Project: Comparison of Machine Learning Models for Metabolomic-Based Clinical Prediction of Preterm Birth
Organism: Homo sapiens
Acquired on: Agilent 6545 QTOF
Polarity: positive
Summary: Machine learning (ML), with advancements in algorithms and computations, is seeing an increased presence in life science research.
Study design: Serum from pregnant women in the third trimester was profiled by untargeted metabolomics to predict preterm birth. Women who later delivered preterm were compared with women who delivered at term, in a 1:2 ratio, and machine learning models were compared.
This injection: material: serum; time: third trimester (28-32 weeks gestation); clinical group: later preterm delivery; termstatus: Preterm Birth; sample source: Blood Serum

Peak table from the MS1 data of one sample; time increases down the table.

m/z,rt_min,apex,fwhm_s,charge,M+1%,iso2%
86.518,8.71,3.1e2,4,-,-,-
361.257,8.72,9.3e2,4,-,-,-
403.247,8.72,4.2e2,10,-,-,-
200.103,8.72,4.2e2,3,-,-,-
571.353,8.72,3.6e2,3,-,-,-
304.299,8.73,6.5e2,5,-,-,-
363.177,8.74,1.1e3,4,-,-,-
235.167,8.74,5.3e2,9,-,-,-
324.216,8.74,4.4e2,2,-,-,-
355.148,8.74,3.9e2,3,-,-,-
527.328,8.74,3.4e2,7,-,-,-
195.583,8.75,1.7e3,4,2,21,-
216.096,8.75,3.3e2,3,-,-,-
92.006,8.75,3.2e2,5,-,-,-
309.160,8.76,1.3e3,4,1,28,-
293.173,8.76,3.9e2,8,-,-,-
311.146,8.76,2.9e2,4,-,-,-
237.146,8.79,3.3e2,2,-,-,-
224.604,8.80,4.9e2,3,-,-,-
386.252,8.80,8.4e2,4,-,-,-
329.229,8.80,6.8e2,6,-,-,-
313.163,8.80,6.5e2,4,-,-,-
426.300,8.80,5.3e2,5,-,-,-
369.226,8.80,4.7e2,3,-,-,-
221.116,8.80,4.3e2,2,-,-,-
367.171,8.80,2.9e2,8,-,-,-
295.153,8.81,8.7e2,3,-,-,-
351.216,8.81,7.7e2,4,-,-,-
407.182,8.81,9.4e2,3,-,-,-
279.156,8.82,2.8e2,2,-,-,-
163.586,8.83,8.1e2,3,-,-,-
357.202,8.83,5.8e2,4,-,-,-
453.244,8.84,3.4e2,2,-,-,-
777.392,8.84,1.2e3,3,1,34,-
331.141,8.84,5.0e2,2,-,-,-
695.453,8.84,4.5e2,13,-,-,-
347.218,8.84,4.2e2,3,-,-,-
404.218,8.85,9.2e2,4,-,-,-
339.213,8.85,8.6e2,4,-,-,-
241.573,8.85,4.7e2,3,-,-,-
172.169,8.85,1.3e3,4,-,-,-
795.358,8.85,9.9e2,2,1,51,-
242.573,8.85,4.9e2,3,-,-,-
181.076,8.85,3.7e2,2,-,-,-
471.144,8.86,6.1e2,3,-,-,-
432.250,8.86,5.7e2,4,-,-,-
381.234,8.86,4.6e2,10,-,-,-
425.148,8.86,1.0e3,4,-,-,-
262.086,8.87,2.9e2,2,-,-,-
319.188,8.87,5.7e2,11,-,-,-
449.213,8.88,3.3e2,5,-,-,-
296.162,8.89,9.0e2,5,-,-,-
274.180,8.89,4.6e2,5,-,-,-
200.095,8.89,3.0e2,3,-,-,-
651.427,8.90,7.1e2,11,1,34,-
267.192,8.91,3.2e2,3,-,-,-
363.177,8.91,4.9e2,6,-,-,-
279.192,8.91,2.9e2,6,-,-,-
325.162,8.92,5.0e2,8,-,-,-
305.209,8.92,3.1e2,3,-,-,-
251.198,8.92,7.0e2,6,-,-,-
86.518,8.93,3.0e2,3,-,-,-
299.081,8.93,1.5e3,4,-,-,-
276.195,8.93,1.1e3,4,-,-,-
247.167,8.93,9.8e2,13,-,-,-
411.203,8.93,6.9e2,2,-,-,-
238.111,8.93,6.1e2,3,-,-,-
497.270,8.93,5.2e2,5,-,-,-
278.209,8.94,1.2e3,7,-,-,-
271.086,8.94,9.7e2,4,-,-,-
323.146,8.94,5.7e2,6,-,-,-
244.129,8.94,3.8e2,3,-,-,-
351.177,8.94,3.6e2,4,-,-,-
311.146,8.94,3.5e2,11,-,-,-
140.068,8.95,8.3e2,6,-,-,-
281.209,8.95,5.5e2,5,-,-,-
285.145,8.95,4.6e2,2,-,-,-
111.020,8.95,3.9e2,12,-,-,-
197.084,8.95,3.6e2,3,-,-,-
295.111,8.95,3.1e2,2,-,-,-
295.152,8.95,2.9e2,3,-,-,-
297.110,8.95,4.0e2,3,-,-,-
357.203,8.95,3.9e2,2,-,-,-
156.965,8.95,3.3e2,11,-,-,-
607.401,8.96,9.1e2,11,-,-,-
380.255,8.96,4.6e2,7,-,-,-
341.156,8.96,4.1e2,3,-,-,-
307.223,8.96,3.0e2,3,-,-,-
353.192,8.96,3.0e2,2,-,-,-
241.178,8.96,1.7e3,4,-,-,-
157.083,8.96,1.1e3,22,-,-,-
167.013,8.96,3.5e2,2,-,-,-
92.006,8.96,3.2e2,5,-,-,-
88.510,8.97,3.2e2,6,-,-,-
191.179,8.97,3.0e2,3,-,-,-
235.166,8.97,3.7e2,7,-,-,-
608.404,8.97,3.1e2,6,-,-,-
209.190,8.98,8.0e2,4,-,-,-
261.145,8.98,3.4e2,3,-,-,-
395.230,8.98,7.1e2,3,-,-,-
564.378,8.98,4.2e2,10,-,-,-
330.336,8.99,5.2e2,5,-,-,-
460.268,9.00,8.3e2,4,-,-,-
234.149,9.00,3.6e2,2,-,-,-
285.203,9.01,3.8e2,3,-,-,-
514.314,9.01,3.5e2,3,-,-,-
78.999,9.01,3.2e2,3,-,-,-
159.964,9.01,2.9e2,4,-,-,-
187.586,9.02,8.7e2,4,-,-,-
323.159,9.02,5.9e2,5,-,-,-
498.307,9.02,3.6e2,7,-,-,-
200.095,9.02,3.2e2,2,-,-,-
295.189,9.03,1.5e3,4,-,-,-
563.375,9.03,1.3e3,11,-,-,-
490.289,9.03,5.8e2,5,-,-,-
253.631,9.03,4.2e2,5,-,-,-
339.153,9.03,3.2e2,2,-,-,-
468.307,9.03,1.3e3,5,1,25,-
177.006,9.03,2.8e2,3,-,-,-
297.240,9.04,4.4e2,3,-,-,-
255.192,9.04,3.5e2,2,-,-,-
298.178,9.04,3.3e2,2,-,-,-
497.270,9.04,3.1e2,3,-,-,-
140.961,9.05,3.8e2,7,-,-,-
176.143,9.05,1.0e3,4,-,-,-
619.401,9.06,4.4e2,6,-,-,-
239.162,9.06,4.0e2,2,-,-,-
190.159,9.08,7.3e2,6,-,-,-
495.127,9.09,4.2e2,8,-,-,-
547.344,9.10,5.5e2,8,-,-,-
265.572,9.10,4.5e2,9,-,-,-
286.085,9.10,3.6e2,3,-,-,-
473.145,9.11,1.3e3,9,1,20,-
251.163,9.11,5.7e2,4,-,-,-
476.295,9.11,4.9e2,12,-,-,-
279.193,9.11,4.2e2,8,-,-,-
275.161,9.11,3.8e2,6,-,-,-
519.349,9.11,1.5e3,10,-,-,-
451.164,9.12,1.0e3,9,-,-,-
274.180,9.12,7.2e2,4,-,-,-
186.981,9.12,3.7e2,2,-,-,-
405.223,9.12,3.3e2,3,-,-,-
333.167,9.12,2.9e2,2,-,-,-
520.352,9.13,4.5e2,8,-,-,-
454.282,9.13,6.8e2,13,-,-,-
90.976,9.13,4.0e2,41,-,-,-
338.237,9.14,1.4e3,3,-,-,-
307.224,9.14,4.7e2,12,-,-,-
292.191,9.14,3.4e2,2,-,-,-
335.218,9.14,4.3e2,10,-,-,-
220.134,9.14,3.4e2,2,-,-,-
323.147,9.14,3.1e2,4,-,-,-
198.601,9.15,7.6e2,4,-,-,-
432.268,9.15,7.5e2,13,-,-,-
425.213,9.17,5.6e2,6,-,-,-
329.208,9.17,3.9e2,6,-,-,-
78.999,9.17,3.2e2,3,-,-,-
92.006,9.17,4.3e2,14,-,-,-
255.157,9.18,3.2e2,4,-,-,-
235.167,9.19,4.6e2,13,-,-,-
518.322,9.19,6.6e2,4,-,-,-
432.770,9.19,3.9e2,8,-,-,-
475.323,9.20,1.6e3,9,1,27,-
542.322,9.21,6.5e2,5,-,-,-
242.118,9.21,5.2e2,3,-,-,-
495.189,9.21,3.5e2,2,-,-,-
410.757,9.21,3.6e2,6,-,-,-
365.172,9.22,1.3e3,4,1,22,-
290.639,9.22,4.0e2,2,-,-,-
140.951,9.22,3.3e2,5,-,-,-
381.260,9.22,3.1e2,3,-,-,-
410.256,9.23,7.8e2,13,-,-,-
293.208,9.23,6.9e2,9,-,-,-
445.279,9.23,5.2e2,3,-,-,-
319.188,9.23,4.0e2,4,-,-,-
247.167,9.23,3.3e2,6,-,-,-
438.195,9.23,2.9e2,4,-,-,-
182.985,9.25,3.5e2,2,-,-,-
311.219,9.25,3.1e2,3,-,-,-
278.175,9.26,3.5e2,2,-,-,-
439.229,9.27,8.6e2,4,-,-,-
397.255,9.27,3.6e2,2,-,-,-
511.288,9.27,3.2e2,2,-,-,-
105.953,9.28,2.8e2,4,-,-,-
227.201,9.28,1.3e3,3,-,-,-
167.013,9.29,2.8e2,3,-,-,-
381.260,9.29,4.5e2,4,-,-,-
388.743,9.29,3.5e2,9,-,-,-
753.495,9.30,4.9e2,11,-,-,-
351.156,9.30,3.9e2,4,-,-,-
311.146,9.30,3.2e2,7,-,-,-
571.355,9.30,2.9e2,3,-,-,-
279.099,9.30,8.7e2,4,-,-,-
295.189,9.30,4.9e2,5,-,-,-
325.198,9.31,5.0e2,4,-,-,-
186.981,9.31,3.7e2,15,-,-,-
679.458,9.32,1.1e3,8,1,42,-
279.193,9.32,3.4e2,2,-,-,-
321.203,9.33,2.7e2,2,-,-,-
388.243,9.33,8.0e2,10,-,-,-
